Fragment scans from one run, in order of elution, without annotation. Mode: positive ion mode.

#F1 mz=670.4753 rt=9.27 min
Mass, I(rel)
667.490, 100
666.988, 71
667.991, 34
668.495, 27
670.469, 27
173.154, 11
309.277, 7
658.472, 7
668.620, 7
214.151, 6
659.480, 5
231.193, 4
660.479, 4
658.978, 4
115.113, 4
281.242, 4
272.708, 4
347.278, 4
668.084, 4
668.167, 4
568.380, 3
667.173, 3
667.246, 3

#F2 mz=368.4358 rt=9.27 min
Mass, I(rel)
366.142, 100
138.086, 38
352.253, 36
153.091, 34
173.088, 31
366.204, 26

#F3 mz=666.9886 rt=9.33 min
Mass, I(rel)
664.514, 100
665.014, 79
666.989, 71
655.999, 15
173.152, 14
233.174, 8
656.501, 8
231.199, 8
117.090, 7
657.002, 5
175.134, 5
658.479, 5
115.111, 4
658.978, 4
298.747, 3
327.759, 3
663.537, 3
269.719, 3
663.441, 3
243.178, 3
330.738, 3
291.240, 3
356.783, 3
369.263, 3
657.502, 3
255.158, 3
197.116, 2

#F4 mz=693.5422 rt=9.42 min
Mass, I(rel)
255.233, 100
115.111, 90
173.155, 90
283.260, 77
691.622, 73
233.177, 66
685.023, 55
690.637, 55
117.090, 53
686.022, 49
685.518, 47
231.196, 45
289.235, 45
454.429, 45
280.262, 44
625.567, 38
678.646, 35
385.808, 34
691.516, 34
229.207, 32
257.221, 32
371.238, 31
596.471, 31
665.411, 31
667.007, 31
427.299, 30
572.412, 30
676.659, 30
253.209, 29
395.320, 29
685.568, 29
686.508, 29

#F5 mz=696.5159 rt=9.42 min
Mass, I(rel)
693.533, 100
694.032, 70
696.511, 46
694.535, 35
685.017, 13
685.524, 13
115.111, 11
692.614, 7
425.325, 6
694.659, 6
280.280, 6
693.657, 6
117.091, 6
686.024, 6
692.514, 6
272.206, 5
664.263, 5
171.106, 5
691.787, 5
692.658, 4
686.547, 4
693.437, 4
215.091, 4
217.175, 4
224.202, 4
528.810, 4
688.528, 4

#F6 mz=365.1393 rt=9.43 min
Mass, I(rel)
365.135, 100
152.101, 5
207.142, 5
107.085, 4
151.095, 4
250.877, 4
117.069, 4
176.894, 4
209.150, 4

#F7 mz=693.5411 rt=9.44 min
Mass, I(rel)
693.532, 100
173.151, 12
685.018, 11
117.091, 7
283.264, 7
685.513, 6
255.232, 6
690.625, 5
691.627, 5
231.201, 4
262.249, 4
175.133, 4
298.739, 4
687.989, 3
115.113, 3
239.232, 3
429.277, 3
281.273, 3
690.515, 3
686.011, 2
234.206, 2
686.527, 2
284.266, 2
691.473, 2
308.292, 2
683.830, 2
661.258, 2
686.474, 2
691.918, 2

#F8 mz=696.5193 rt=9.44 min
Mass, I(rel)
694.032, 100
693.531, 84
696.513, 42
694.535, 31
117.090, 12
173.154, 9
298.747, 9
115.111, 8
687.494, 8
685.022, 6
693.651, 6
115.077, 5
694.413, 5
231.190, 5
685.516, 5
686.024, 5
545.366, 4
425.312, 4
690.263, 4
175.132, 4
424.316, 4
108.081, 3
356.773, 3
687.997, 3
447.823, 3

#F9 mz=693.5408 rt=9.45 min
Mass, I(rel)
693.534, 100
283.266, 9
685.021, 9
173.155, 9
255.234, 8
690.625, 7
685.521, 6
115.113, 5
691.625, 5
687.494, 5
686.035, 5
280.259, 4
159.136, 4
231.196, 3
174.159, 3
117.089, 3
227.201, 3
289.234, 3
687.994, 3
269.716, 3
256.233, 3
291.217, 2
429.286, 2
284.263, 2
99.089, 2
233.172, 2

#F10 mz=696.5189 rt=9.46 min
Mass, I(rel)
693.533, 100
694.034, 81
696.511, 59
694.536, 34
173.154, 18
115.114, 13
685.523, 8
686.025, 6
685.018, 5
117.095, 5
174.155, 4
115.075, 4
687.508, 4
692.604, 4
693.644, 4
686.513, 3
231.196, 3
408.304, 3
281.267, 3
445.323, 3
599.447, 3

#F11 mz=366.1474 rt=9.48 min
Mass, I(rel)
244.103, 100
319.290, 88
141.112, 84
243.093, 80
135.112, 76
273.832, 76

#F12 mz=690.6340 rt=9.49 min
Mass, I(rel)
173.154, 100
283.263, 78
231.195, 76
255.232, 72
298.741, 67
269.721, 53
405.322, 50
233.173, 42
241.197, 40
685.012, 40
115.113, 39
185.132, 34
327.756, 29
117.090, 28
270.728, 28
685.517, 27
159.135, 24
214.158, 23
308.240, 23
596.470, 23
174.153, 23
203.161, 22
463.365, 22
289.237, 21
256.233, 20
157.122, 19
348.284, 18
270.225, 17
284.264, 17
250.203, 15
243.176, 14
299.249, 14
673.607, 14
175.134, 14
366.286, 14

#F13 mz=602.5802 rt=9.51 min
Mass, I(rel)
283.263, 100
255.232, 56
585.541, 32
284.271, 25
311.296, 24
383.322, 16
256.236, 14
282.253, 13
586.557, 13
600.539, 13
285.266, 12
281.251, 11
233.174, 11
332.228, 10
495.438, 10
133.086, 10
228.211, 10
270.221, 10
600.439, 10
173.150, 9
174.155, 9
297.277, 9
355.282, 9
369.367, 9
225.209, 9
269.273, 9
299.241, 9
244.164, 8
289.229, 8
313.261, 8
583.534, 8
117.086, 8
177.143, 8
301.224, 8
356.292, 8
166.983, 8

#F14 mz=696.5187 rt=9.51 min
Mass, I(rel)
173.155, 100
243.176, 53
694.029, 48
214.154, 47
693.532, 46
233.178, 42
231.196, 36
115.112, 35
694.537, 31
272.196, 27
298.743, 25
347.280, 24
269.717, 21
685.019, 18
463.366, 17
270.220, 17
405.318, 17
185.132, 15
686.016, 14
157.121, 13
299.241, 13
289.238, 12
301.218, 12
385.810, 12
232.194, 11
261.203, 11
272.703, 11
679.466, 11
543.389, 11
117.090, 10
687.989, 10
175.135, 10
290.235, 10

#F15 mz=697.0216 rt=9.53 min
Mass, I(rel)
694.031, 100
693.531, 59
694.536, 57
697.011, 44
695.039, 26
173.152, 21
117.091, 11
685.014, 10
685.526, 9
269.722, 9
115.112, 8
695.506, 7
175.138, 7
329.231, 6
176.139, 6
234.177, 5
693.661, 5
423.323, 5
289.234, 5
233.171, 5
693.621, 5
232.199, 4
214.153, 4
241.197, 4
569.618, 4
405.328, 4
601.416, 4
688.058, 4
693.444, 4

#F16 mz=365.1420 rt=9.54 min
Mass, I(rel)
365.137, 100
128.079, 4
183.144, 3
151.097, 3
347.280, 3
243.095, 3

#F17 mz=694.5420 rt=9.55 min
Mass, I(rel)
173.153, 100
691.628, 89
117.092, 78
115.112, 77
687.474, 57
283.264, 53
298.743, 48
692.623, 45
231.196, 44
289.229, 44
690.622, 43
692.506, 40
255.234, 37
429.297, 35
685.016, 35
174.159, 33
687.511, 32
284.271, 30
563.570, 30
227.206, 27
338.231, 27
429.259, 27
692.901, 27
269.719, 26
298.275, 26
371.238, 26
418.299, 26
692.810, 26
233.169, 25

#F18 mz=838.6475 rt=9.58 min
Mass, I(rel)
175.133, 100
360.310, 64
835.861, 64
269.261, 62
413.324, 62
835.614, 62
117.094, 59
659.970, 59
830.129, 59
830.604, 56
835.574, 56
836.994, 56
115.116, 54
157.119, 54
173.153, 54
174.953, 54
217.178, 54
218.925, 54
481.297, 54
591.495, 54
631.404, 54
834.574, 54
156.114, 51
587.464, 51
216.924, 49
233.174, 49
277.211, 49
497.189, 49
660.476, 49
672.461, 49
835.666, 49
836.476, 49
226.945, 44
231.197, 44
832.667, 44

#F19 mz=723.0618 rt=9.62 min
Mass, I(rel)
723.057, 100
705.499, 26
721.317, 23
720.647, 20
714.528, 14
119.084, 14
706.504, 13
714.046, 13
715.710, 12
117.095, 11
174.158, 11
709.644, 10
720.057, 10
311.308, 10
283.269, 10
107.967, 9
115.111, 9
157.114, 9
231.207, 9
362.764, 9
463.380, 9
481.389, 9
284.261, 9
296.294, 9
417.803, 9
563.381, 9
658.501, 9
681.649, 9
716.136, 9
720.720, 9
720.856, 9
298.743, 8
720.538, 8
721.194, 8

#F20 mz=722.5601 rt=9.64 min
Mass, I(rel)
722.554, 100
173.156, 18
714.043, 14
175.135, 10
231.195, 10
705.505, 9
117.093, 9
425.323, 8
706.501, 8
720.628, 8
714.546, 8
281.241, 8
720.551, 8
115.113, 7
174.163, 7
580.359, 7
719.619, 6
472.398, 6
593.368, 6
718.649, 6
720.164, 6
232.199, 6
298.750, 6
337.114, 6
83.912, 5
283.260, 5
284.267, 5
539.434, 5
719.913, 5
720.801, 5
115.074, 5
121.100, 5
222.040, 5
356.798, 5
715.059, 5
720.884, 5

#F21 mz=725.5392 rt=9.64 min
Mass, I(rel)
723.057, 100
725.532, 71
722.555, 70
723.555, 55
723.607, 23
715.042, 13
173.156, 12
115.110, 11
685.432, 8
509.375, 8
705.501, 7
117.108, 7
233.171, 7
115.078, 7
216.169, 7
603.436, 7
714.034, 7
722.780, 7
99.077, 7
175.139, 7
250.207, 7
561.393, 7
642.534, 7
579.368, 6
714.538, 6
123.117, 6
149.139, 6
173.115, 6
349.260, 6
356.787, 6
311.235, 6

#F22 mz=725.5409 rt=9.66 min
Mass, I(rel)
722.552, 100
723.054, 87
723.559, 67
725.532, 52
173.153, 17
723.621, 13
115.113, 11
714.032, 11
174.155, 8
706.496, 8
722.321, 7
485.328, 7
117.090, 6
705.502, 6
716.520, 6
298.734, 6
722.278, 6
157.167, 5
579.370, 5
714.542, 5
241.220, 5
415.312, 5
707.512, 5
717.018, 5
569.420, 5
707.479, 5
654.462, 4

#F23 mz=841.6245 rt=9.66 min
Mass, I(rel)
839.139, 100
838.634, 87
839.641, 51
841.618, 35
215.162, 16
117.088, 15
173.157, 14
243.938, 13
322.353, 12
96.924, 10
177.119, 10
444.338, 10
289.238, 10
485.328, 10
231.196, 9
246.226, 9
521.467, 9
115.111, 9
327.747, 9
494.326, 9
282.246, 9
839.263, 9
309.221, 8
619.437, 8
115.075, 8
307.270, 8
308.254, 8
327.200, 8
328.269, 8
617.124, 8
837.720, 8
233.175, 7
618.500, 6

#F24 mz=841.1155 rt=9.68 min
Mass, I(rel)
839.139, 100
838.637, 91
841.112, 77
231.198, 12
115.111, 11
243.181, 8
175.131, 8
173.155, 8
243.951, 7
117.093, 7
272.695, 7
837.909, 7
837.282, 7
429.310, 6
504.344, 6
734.517, 6
837.812, 6
838.367, 6
214.157, 6
511.369, 6
670.452, 6
839.062, 6
839.291, 6
232.196, 6
255.153, 6
744.514, 6
302.144, 5
330.741, 5
443.856, 5
561.392, 5
617.526, 5
714.546, 5
833.857, 5
837.101, 5

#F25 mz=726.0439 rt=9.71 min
Mass, I(rel)
723.055, 100
722.553, 62
723.557, 62
726.035, 46
724.055, 24
173.153, 15
115.114, 9
233.172, 8
714.042, 7
298.736, 5
429.283, 5
231.194, 5
289.235, 5
185.131, 5
714.530, 4
299.237, 4
175.131, 4
385.812, 4
716.533, 4
291.210, 4
579.351, 3
117.089, 3
232.201, 3
327.759, 3
705.517, 3
717.025, 3
427.299, 3

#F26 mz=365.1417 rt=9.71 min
Mass, I(rel)
365.136, 100
213.160, 4
105.033, 4
223.128, 3
251.053, 3
319.283, 3

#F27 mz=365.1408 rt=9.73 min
Mass, I(rel)
365.136, 100
275.027, 5
226.952, 5
151.095, 5
334.297, 4
243.100, 3

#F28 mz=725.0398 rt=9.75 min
Mass, I(rel)
723.056, 100
722.552, 95
725.031, 70
714.041, 12
115.111, 8
173.152, 8
117.090, 8
175.135, 6
706.514, 6
714.540, 5
429.280, 5
233.174, 5
369.256, 5
356.780, 5
715.534, 4
715.033, 4
231.197, 4
705.506, 3
721.871, 3
174.158, 3
487.334, 3
716.525, 3
712.596, 3
561.396, 3
718.030, 3
722.986, 3
721.314, 3
722.702, 3

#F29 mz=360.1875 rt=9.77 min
Mass, I(rel)
163.076, 100
105.035, 32
164.077, 12
158.966, 11
149.064, 11
107.968, 9
183.141, 8
295.198, 6
106.042, 5

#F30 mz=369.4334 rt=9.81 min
Mass, I(rel)
367.138, 100
324.315, 66
282.954, 52
161.145, 50
335.204, 45
283.881, 43
158.965, 32

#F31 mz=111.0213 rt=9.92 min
Mass, I(rel)
100.013, 100
109.019, 67
101.011, 56
98.960, 41
97.952, 28
111.020, 25
98.011, 23
89.007, 19
92.006, 19
93.008, 18
99.016, 17
98.942, 15
100.956, 15

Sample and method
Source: Homo sapiens
Acquired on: maXis
Material: skin swab
Study: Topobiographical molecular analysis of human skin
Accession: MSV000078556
